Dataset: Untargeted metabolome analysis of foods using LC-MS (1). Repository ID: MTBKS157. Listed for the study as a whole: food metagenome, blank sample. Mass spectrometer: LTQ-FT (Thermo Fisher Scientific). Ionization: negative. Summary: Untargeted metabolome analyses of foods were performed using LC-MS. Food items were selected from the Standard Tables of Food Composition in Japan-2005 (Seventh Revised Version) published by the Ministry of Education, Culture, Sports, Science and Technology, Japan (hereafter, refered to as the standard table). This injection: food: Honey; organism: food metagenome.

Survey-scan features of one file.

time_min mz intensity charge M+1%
51.63 351.105 2.9e5 1 13
51.63 531.165 8.0e4 1 22
52.25 857.436 9.7e5 1 47
53.57 1019.484 1.8e5 1 49
54.09 199.097 5.6e4 1 14
55.18 263.127 3.9e5 1 10
55.22 443.188 6.9e4 1 21
55.30 263.127 3.8e5 1 13
55.58 695.354 6.7e4 1 36
55.67 857.436 6.1e5 1 41
55.71 1013.547 5.9e4 1 59
55.79 201.112 5.5e4 1 13
55.83 201.112 5.5e4 1 13
56.12 582.253 1.4e5 1 33
56.51 263.127 2.7e5 1 3
56.62 605.237 7.8e4 1 30
56.70 527.258 1.4e6 1 28
56.70 263.127 1.1e6 1 10
56.70 443.187 8.5e5 1 18
56.70 845.305 5.6e4 1 46
56.85 263.127 4.8e5 - -
57.90 443.187 1.9e5 1 20
60.13 683.390 9.1e4 1 34
60.13 503.332 7.7e4 1 27
60.44 565.331 1.0e5 1 30
60.44 699.385 6.5e4 1 36
60.52 533.305 6.3e4 1 30
61.17 445.203 5.1e4 1 19
63.58 285.038 6.9e4 1 16
63.67 285.038 6.8e4 1 16
67.50 383.204 1.1e5 1 19
73.09 503.144 1.3e5 1 31
73.16 251.069 2.8e6 1 10
73.23 1060.195 1.3e5 1 64
73.55 251.070 2.7e5 - -
73.63 399.235 7.3e4 1 22
87.79 367.209 9.8e4 1 18
87.88 355.210 8.1e4 1 17
90.94 381.225 8.4e4 1 15
91.09 381.225 9.6e4 - -
